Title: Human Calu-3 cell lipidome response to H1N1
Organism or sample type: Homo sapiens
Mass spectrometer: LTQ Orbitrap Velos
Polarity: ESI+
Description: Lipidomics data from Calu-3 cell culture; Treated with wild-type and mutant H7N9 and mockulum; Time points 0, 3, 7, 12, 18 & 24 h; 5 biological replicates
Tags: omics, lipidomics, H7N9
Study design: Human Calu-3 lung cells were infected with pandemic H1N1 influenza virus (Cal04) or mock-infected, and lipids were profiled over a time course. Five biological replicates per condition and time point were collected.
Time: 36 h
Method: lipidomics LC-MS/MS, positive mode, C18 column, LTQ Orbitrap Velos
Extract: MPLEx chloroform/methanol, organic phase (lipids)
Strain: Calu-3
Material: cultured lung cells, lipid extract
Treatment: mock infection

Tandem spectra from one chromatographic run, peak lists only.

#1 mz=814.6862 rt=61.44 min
184.0148,100
184.9766,11
755.6648,9
796.7542,19

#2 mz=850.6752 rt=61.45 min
184.0162,100
709.7444,55
790.7343,4
791.6832,19

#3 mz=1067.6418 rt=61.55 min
92.9791,4
96.9622,4
154.8998,4
235.2461,4
339.7226,5
385.4077,5
390.0347,26
497.0846,5
500.1378,4
787.3264,19
818.1912,5
843.3918,87
869.5451,5
899.4565,99
955.5190,100
1011.5870,17

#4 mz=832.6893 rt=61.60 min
184.0070,56
185.0400,4
355.2047,7
359.2933,14
361.2894,6
387.3307,26
446.3606,82
448.4108,11
455.8279,6
472.4805,12
474.3570,100
490.3223,4
492.4605,8
518.4114,4
524.3016,7
539.6317,6
550.3511,5
576.7827,5
590.4999,4
617.8801,4
633.5411,11
647.5436,73
691.8965,8
751.7479,5
772.1067,9
772.7673,45
773.5795,33
774.7665,28
776.3044,6
789.6804,25
790.4985,5
803.8491,14
810.7030,4
814.7577,53
819.1613,8
824.1565,7

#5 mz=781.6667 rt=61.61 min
251.0784,18
264.2616,3
265.3108,3
284.3228,4
300.1787,7
364.3929,10
365.2953,7
389.4113,12
392.2750,100
393.1798,12
393.8023,12
419.3390,10
420.3600,33
421.4017,39
489.5385,5
523.4354,7
598.5920,10
599.8768,5
601.6722,18
603.6830,26
619.6326,19
656.6562,13
657.6459,4
683.5782,6
685.8987,19
689.5317,5
721.7444,9
722.5614,43
723.7543,21
738.8223,11
763.9065,11

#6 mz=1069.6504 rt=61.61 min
104.8665,4
194.2422,4
199.7618,4
323.1861,5
342.7445,5
485.4477,5
552.4027,5
555.1328,5
732.2704,9
733.2678,14
787.3270,7
788.3328,41
789.3359,55
801.1885,4
844.3950,58
845.3995,100
900.4528,25
901.4623,48
926.6997,5
957.5195,18

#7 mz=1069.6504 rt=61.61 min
956.4906,4
957.6207,15
1012.6984,15
1013.6202,100

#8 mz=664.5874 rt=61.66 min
309.3138,3
311.2983,4
341.3361,4
551.4173,3
552.3560,12
607.3857,13
608.4910,100
609.3446,3
629.6253,12
646.5317,5
647.5303,12

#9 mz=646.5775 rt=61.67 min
173.2055,3
179.1017,2
219.1164,4
247.1739,8
263.1287,4
264.2856,20
265.1426,3
266.1295,12
280.2171,3
288.2675,2
290.3276,2
308.3624,8
311.2762,6
356.1977,5
394.4453,4
397.9573,6
423.2758,5
474.4656,3
475.4144,3
484.2213,4
519.3625,7
535.4294,3
540.4927,3
554.5526,4
572.6152,5
573.6811,2
586.5633,5
602.5780,5
604.1722,3
614.4684,4
616.7698,11
628.5269,100
629.7653,30
634.4075,3

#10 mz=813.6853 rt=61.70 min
184.0548,100
631.8113,4
632.7263,7
633.7037,21
634.8428,2
635.8076,2
650.9435,5
651.8281,8
754.5994,7
795.7799,21

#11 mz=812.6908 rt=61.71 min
184.0367,9
620.8036,4
630.6818,11
631.7183,30
632.6381,100
633.6975,6
634.7766,14
648.6732,6
649.6940,12
650.6318,44
753.5527,18

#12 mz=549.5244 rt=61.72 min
151.1690,28
169.1048,30
247.0849,49
251.3048,27
263.2587,66
281.1811,56
289.1765,49
386.8091,10
452.2276,46
460.9373,24
493.3694,100
525.1504,39
531.5783,16
532.1830,78
533.5113,29
541.8414,49
543.1014,56

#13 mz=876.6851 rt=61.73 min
184.1054,100
402.3442,3
420.1781,4
463.3855,4
491.4500,6
492.3702,17
493.6012,3
590.9175,13
602.6736,7
616.3325,9
638.3134,8
666.8642,4
684.5413,7
693.6810,11
714.7532,7
723.6704,5
768.6975,6
773.7140,4
788.6581,3
817.6528,17
818.8303,13
829.7130,3
844.2920,11
846.8579,18
851.9403,28
858.7480,13
859.7426,4

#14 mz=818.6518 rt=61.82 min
183.9925,100
185.0504,24
186.1131,10
464.3982,2
492.5670,3
633.6392,14
720.6683,3
759.5602,22
775.6304,5
788.9213,4
818.6481,11

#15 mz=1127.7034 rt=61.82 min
370.4154,18
388.0079,35
410.4127,16
448.1914,13
464.5438,23
475.2662,16
498.4338,14
501.6064,25
522.6378,33
523.5894,10
525.4528,20
549.3568,28
578.9368,25
602.8568,17
609.7635,19
651.6998,24
677.5350,35
705.4500,37
809.5277,17
831.6216,14
840.4684,45
882.8326,18
892.5953,38
914.3824,17
920.2755,32
940.7858,36
943.2590,16
971.5500,14
1043.7634,26
1053.1385,24
1062.0808,27
1068.5581,41
1092.0338,32
1102.8958,19
1109.9647,100
1111.0791,71

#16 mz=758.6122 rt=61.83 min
184.0697,100
338.2882,9
349.0729,8
392.3411,7
450.2567,6
461.4585,3
463.9236,4
488.2620,4
493.3608,8
504.5515,5
542.6583,4
553.3563,4
589.5870,5
593.5388,7
634.7327,22
636.1549,4
661.6965,9
665.4963,5
699.4624,8
713.7987,16
727.3550,7
740.8618,42
745.2026,7

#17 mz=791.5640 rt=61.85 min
184.0847,92
185.1439,11
186.0049,12
294.1884,5
431.4077,4
454.9371,4
521.6201,17
570.5323,8
650.8008,4
653.5867,14
667.7439,47
693.6556,23
748.3599,12
761.7529,8
773.8883,39
774.6754,5
791.5756,100

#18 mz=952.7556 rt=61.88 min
305.8505,22
338.2453,25
342.2748,16
364.3763,22
383.3970,22
390.9291,16
392.1256,15
482.2408,15
490.3976,41
492.5941,30
520.4883,18
546.4915,67
563.2198,14
573.5277,17
574.6530,28
605.2046,17
622.4958,19
661.4976,45
668.4015,17
770.8314,17
782.8881,28
807.0037,25
844.5348,26
860.4744,21
866.4131,20
892.6632,61
893.3562,54
894.5782,100
896.5874,30
908.2668,42
914.9141,28
933.8805,30
934.6406,71
935.6508,36
941.3910,14
944.2529,26

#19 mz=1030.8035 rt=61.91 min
229.1052,13
255.0043,19
377.0131,15
389.8705,19
426.2569,32
429.8211,40
434.1465,14
440.2053,15
441.1849,19
451.3685,13
493.5405,14
636.7001,17
706.9714,20
714.6378,13
746.5922,14
747.5205,27
841.8616,20
847.8813,13
888.1755,12
910.6455,28
922.0168,19
970.0941,15
970.9744,16
972.0718,20
972.6970,20
973.7659,50
974.8118,31
993.7404,13
996.5568,14
1001.0225,15
1011.8751,100
1013.0410,38
1014.3113,13
1014.9276,15
1019.6608,18
1025.6901,23

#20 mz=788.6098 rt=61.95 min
184.1088,100
186.0827,7
503.1115,8
504.4177,3
522.4423,6
529.2010,3
647.7336,23
664.7051,23
665.6263,10
690.7428,7
691.7596,4
722.8865,3
732.3660,73
733.3989,21
745.8925,7
771.3826,7

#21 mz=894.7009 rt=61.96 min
184.0254,32
207.9699,24
262.1237,13
305.9708,15
381.3463,5
399.2982,16
462.4294,17
467.4845,23
490.4897,47
492.4429,28
510.3806,6
528.3634,7
589.5312,16
612.3774,6
625.5195,8
626.4226,8
634.4758,7
687.7126,72
691.7064,6
709.6669,46
711.8116,11
736.7937,15
752.6735,17
755.7227,7
792.1088,8
795.0388,6
796.7068,12
807.6095,100
812.7159,5
834.7982,13
835.6737,65
850.8256,6
851.5757,6
864.8921,7
875.7494,6
876.6021,19

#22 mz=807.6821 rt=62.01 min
387.4667,21
388.3624,41
496.3201,22
543.3282,14
577.2783,18
600.3295,36
627.8082,38
659.2695,11
683.5023,30
684.8853,18
746.2689,21
748.7321,100
749.8606,20

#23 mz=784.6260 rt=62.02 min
183.9679,16
380.2712,32
462.3291,17
488.3434,27
601.6532,34
615.6228,11
620.7937,34
640.7007,21
643.4836,11
680.6644,9
693.5250,8
697.5077,29
725.6720,100
731.7375,39
743.7375,24
748.9253,14
760.5311,19

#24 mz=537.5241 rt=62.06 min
99.1278,7
123.1538,4
127.0774,10
137.0973,4
141.0449,12
155.0547,18
165.1137,5
169.2112,11
183.1316,7
225.1740,35
239.1744,10
257.2724,4
263.2377,24
281.2144,100
295.2849,3
297.3265,23
504.0923,3
519.4722,7
520.2546,7

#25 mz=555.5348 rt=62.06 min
197.1028,9
205.1432,8
411.3297,17
421.2525,10
424.1379,12
451.5275,27
454.1826,17
473.0829,11
482.4965,18
491.3284,17
505.3781,33
517.0242,87
527.2579,31
537.5833,100
538.6843,22

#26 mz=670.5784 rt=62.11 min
268.2762,9
284.2761,4
293.3118,4
311.3148,8
329.2838,3
341.3999,13
369.3431,3
385.2877,31
608.6135,3
614.4705,5
634.6275,4
652.6583,42
653.6957,100
654.3814,4

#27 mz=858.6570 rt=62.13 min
184.1096,8
306.8816,2
385.4565,7
418.1024,4
426.2199,3
466.5148,6
474.3722,18
475.0317,3
481.4839,7
574.9595,4
576.6131,8
601.3601,4
620.5989,12
625.4597,4
718.5098,4
738.6560,4
747.5582,7
757.9065,4
760.6273,10
771.5613,3
776.6246,4
784.5975,5
786.4355,2
795.7543,4
797.9746,34
798.7711,100
799.7781,11
800.9867,5
815.5337,6
816.6925,5
819.1520,2
826.5635,6
827.3560,5
840.7301,18
841.6047,3
852.3694,3

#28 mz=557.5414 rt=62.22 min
133.9797,14
175.2073,18
539.4812,100

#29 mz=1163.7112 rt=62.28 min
278.3051,17
299.3467,12
433.2566,5
511.3782,11
545.3459,19
566.7738,7
659.6201,6
716.7737,4
760.7830,8
779.9178,18
792.6023,5
819.9940,7
837.1995,11
856.8230,24
864.0760,11
875.1101,13
879.9114,5
886.0990,4
916.0493,7
920.7151,28
946.0088,8
1018.0619,16
1019.0536,15
1021.9359,9
1051.8322,11
1065.7678,13
1076.5570,5
1104.0433,35
1109.9076,9
1115.8524,19
1122.1649,25
1134.5023,33
1145.8905,100
1146.6676,17

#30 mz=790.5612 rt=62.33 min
184.1773,100
322.3271,86
482.2063,17
612.7156,23
644.7723,87
645.6371,29
667.7006,19
728.2485,31
772.6179,34

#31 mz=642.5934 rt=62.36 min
313.3634,3
314.3521,3
339.3643,15
340.2758,25
341.3102,23
342.3153,30
343.3327,25
355.3314,4
367.4202,3
368.4308,9
369.2988,15
383.3100,11
386.3517,3
387.3075,4
388.4418,3
389.3696,3
397.3205,5
453.3907,4
467.4037,3
481.4862,7
509.6714,4
517.5005,3
537.6375,14
559.5150,2
569.6365,3
582.5162,2
583.4838,2
605.6678,5
607.5762,100
608.4122,3
624.5242,47
625.5733,93
626.4638,11
633.8610,3

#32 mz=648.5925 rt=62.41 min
315.2549,4
389.3523,5
391.3604,4
613.5517,22
630.7527,17
631.6035,100

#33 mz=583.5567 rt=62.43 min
177.1669,42
243.1595,17
245.9761,32
267.0917,86
279.2602,30
310.3858,73
311.3687,31
314.3496,40
416.4607,34
530.3235,10
552.0713,7
555.7500,29
565.4571,31
566.4580,100

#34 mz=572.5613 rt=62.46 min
215.1580,30
232.2586,40
262.2072,42
309.3773,86
509.4290,21
516.0676,100

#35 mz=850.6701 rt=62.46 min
183.9535,100
184.7986,4
492.4344,2
513.4897,3
564.4756,3
567.3763,3
586.3641,3
594.0834,2
596.6450,2
601.7666,3
643.6805,9
661.8561,6
667.5793,12
688.7087,4
709.5074,5
727.5913,13
752.7196,7
759.7600,4
789.9626,2
790.6958,6
791.6746,62
792.7736,3
820.1963,5
826.1241,2
832.7208,9
833.6855,3
841.7856,4

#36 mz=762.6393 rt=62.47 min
184.0846,100
185.0500,8
221.1923,3
239.9671,3
281.0482,12
282.0912,5
283.0481,21
284.1222,9
297.9721,4
341.1500,7
343.0300,7
357.0366,4
358.9040,7
365.4521,3
416.0652,3
417.2477,7
430.2900,7
431.2314,3
433.1082,5
434.0956,3
504.4541,7
505.2363,6
506.2016,24
507.3657,15
510.4851,8
539.4346,4
577.6398,8
617.7089,23
619.7249,6
620.7234,6
621.7773,47
639.6965,18
663.7725,4
700.7960,3
704.0392,4
744.9888,6

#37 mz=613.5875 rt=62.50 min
113.0936,14
145.1298,11
151.0949,12
215.2742,20
223.2101,21
264.2897,100
265.3001,64
269.2660,22
281.3136,53
283.1947,8
287.1120,11
289.7436,17
296.2995,11
297.2177,100
299.3735,30
311.3343,9
315.2293,28
333.3507,13
353.2320,11
354.9693,19
355.9555,13
357.0760,18
358.1860,28
359.1741,27
367.1403,8
371.2509,35
393.3173,9
475.2557,10
488.4678,9
521.5775,16
539.4612,18
554.3287,9
578.5095,8
596.5057,34
597.4413,20
605.3765,12

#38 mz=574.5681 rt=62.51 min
123.9884,8
137.1350,47
163.0610,17
200.2443,28
217.1615,25
220.2029,53
249.1766,18
293.1628,22
306.1747,41
317.2562,15
341.3189,100
380.2597,20
381.3494,30
475.4959,70
539.5529,80
556.6252,59

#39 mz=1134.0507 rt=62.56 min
322.1927,24
345.2747,66
388.1525,20
388.9453,63
390.0233,48
426.3982,20
449.1829,64
498.5388,14
523.6065,11
559.3991,19
647.7782,55
780.7876,46
823.7671,36
828.8560,39
831.8273,17
842.3866,70
843.8112,19
892.3323,13
915.6083,35
932.4432,15
988.5422,45
1015.5994,11
1022.0264,53
1052.4557,51
1074.5421,63
1075.8231,70
1084.5365,50
1088.3898,42
1089.2075,37
1091.7258,7
1096.5873,24
1105.0055,21
1115.8092,100
1116.7784,56

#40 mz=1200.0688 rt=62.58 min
286.1793,23
309.2014,13
405.3309,15
504.5916,36
591.7770,35
617.6098,58
635.6818,24
645.6608,23
675.6134,25
715.6431,82
719.5298,30
732.8556,54
749.7919,48
789.0193,25
827.6356,33
842.1279,14
861.7821,35
874.7910,30
878.8835,55
888.6027,20
898.2903,52
900.5641,43
901.9724,40
950.6504,13
984.5480,49
987.8506,42
1005.8613,42
1021.6215,100
1054.1619,40
1140.0707,86
1140.9889,29
1142.1700,17
1170.8464,30
1178.4067,38
1181.6028,27
1182.7677,69
